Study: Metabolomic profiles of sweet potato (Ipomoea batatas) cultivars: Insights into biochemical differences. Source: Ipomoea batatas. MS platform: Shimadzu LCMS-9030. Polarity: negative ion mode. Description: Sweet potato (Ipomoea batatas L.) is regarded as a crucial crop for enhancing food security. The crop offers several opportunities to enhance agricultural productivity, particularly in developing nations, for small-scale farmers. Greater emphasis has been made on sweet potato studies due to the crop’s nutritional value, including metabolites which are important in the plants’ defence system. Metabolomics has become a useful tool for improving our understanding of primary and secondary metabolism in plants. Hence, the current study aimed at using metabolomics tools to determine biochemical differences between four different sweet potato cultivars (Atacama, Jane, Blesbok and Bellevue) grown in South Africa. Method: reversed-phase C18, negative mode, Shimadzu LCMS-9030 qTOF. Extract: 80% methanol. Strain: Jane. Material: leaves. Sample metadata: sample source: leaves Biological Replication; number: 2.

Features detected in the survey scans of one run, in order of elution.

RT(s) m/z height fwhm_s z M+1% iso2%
253 533.2040 1.5e3 5 - - -
253 421.2074 1.1e3 6 - - -
253 699.2678 1.0e3 4 - - -
253 591.2502 1.0e3 6 - - -
253 761.2622 9.6e2 4 - - -
253 521.2051 8.9e2 3 - - -
254 569.2245 2.4e3 11 1 39 -
254 501.2349 2.1e3 8 - - -
254 571.2377 1.6e3 7 1 37 58
254 734.2899 1.2e3 3 - - -
254 633.2195 1.1e3 16 - - -
254 735.2921 9.2e2 3 - - -
254 429.2043 1.5e3 5 - - -
254 515.2187 1.1e3 2 - - -
254 514.2053 1.0e3 8 - - -
254 709.3043 1.0e3 2 - - -
254 734.3000 9.7e2 5 - - -
254 689.2878 9.0e2 3 - - -
254 707.2937 2.1e3 6 1 44 -
254 557.2616 1.8e3 4 - - -
254 701.2682 1.8e3 2 - - -
254 659.2721 1.5e3 9 - - -
254 561.2742 1.4e3 7 - - -
254 717.2826 1.4e3 2 - - -
254 438.1576 1.3e3 4 - - -
254 595.2047 1.1e3 5 - - -
254 746.2765 1.0e3 7 - - -
254 521.2047 9.6e2 6 - - -
254 502.2385 9.0e2 2 - - -
255 535.2565 3.3e3 4 1 37 -
255 335.1168 2.0e3 4 - - -
255 511.2559 2.0e3 4 - - -
255 459.2608 2.0e3 6 - - -
255 289.1089 1.5e3 4 - - -
255 620.2076 1.1e3 5 - - -
255 437.1462 1.1e3 6 - - -
255 375.2749 1.0e3 2 - - -
255 617.2255 2.2e3 6 1 41 -
255 549.3290 1.2e3 5 - - -
255 291.0905 1.2e3 4 - - -
255 603.2828 1.1e3 2 - - -
255 525.2341 9.8e2 14 - - -
255 723.3262 9.6e2 6 - - -
255 480.2001 9.4e2 5 - - -
255 559.1836 3.5e3 6 1 37 -
255 513.2025 3.3e3 7 - - -
255 661.2531 3.0e3 10 - - -
255 675.2687 1.6e3 16 1 53 -
255 623.3298 9.4e2 5 - - -
255 551.2624 8.8e2 4 - - -
255 623.2613 2.8e3 6 1 29 -
255 593.2255 1.1e3 5 - - -
256 753.2969 2.2e3 6 1 37 -
256 596.2810 1.3e3 4 - - -
256 668.2982 1.0e3 4 - - -
256 561.1977 2.0e3 6 - - -
256 555.1495 9.8e2 5 - - -
256 685.2496 9.3e2 6 - - -
256 473.2313 2.1e3 5 1 34 -
256 745.2730 1.9e3 9 - - -
256 596.1468 1.9e3 5 - - -
256 641.2498 1.5e3 4 - - -
256 591.2072 1.4e3 7 - - -
256 843.4246 1.4e3 6 - - -
256 735.2966 9.5e2 2 - - -
256 597.1595 2.1e3 4 - - -
256 523.2175 1.9e3 7 - - -
256 709.3090 1.4e3 4 - - -
256 805.3319 1.2e3 5 1 56 -
256 573.3913 8.8e2 2 - - -
256 775.2833 9.9e2 5 - - -
256 551.1550 8.9e2 4 - - -
256 562.2028 8.9e2 4 - - -
257 625.4197 9.6e2 5 - - -
257 671.1341 2.1e3 5 - - -
257 631.2439 9.7e2 4 - - -
257 470.1782 1.6e3 6 - - -
257 673.2533 1.5e3 16 - - -
257 617.1928 1.3e3 7 1 56 -
257 516.2401 1.3e3 2 - - -
257 629.2265 9.0e2 2 - - -
257 743.3519 1.7e3 5 1 48 -
257 643.2383 1.7e3 7 - - -
257 618.2659 1.5e3 6 - - -
257 546.2074 9.1e2 7 - - -
258 457.1760 3.1e3 7 - - -
258 160.0799 1.2e3 4 - - -
258 417.2502 8.9e2 4 - - -
258 456.1712 1.3e3 4 - - -
258 617.2633 2.1e3 8 - - -
258 457.2454 1.3e3 13 - - -
258 597.2207 2.9e3 5 1 39 32
258 531.1785 2.7e3 5 - - -
258 547.3135 1.5e3 7 - - -
258 697.3101 1.2e3 8 - - -
258 545.2039 2.4e3 6 - - -
258 590.1971 1.9e3 5 - - -
258 611.3384 1.5e3 5 - - -
258 458.1782 9.6e2 5 - - -
259 573.3210 2.5e3 2 - - -
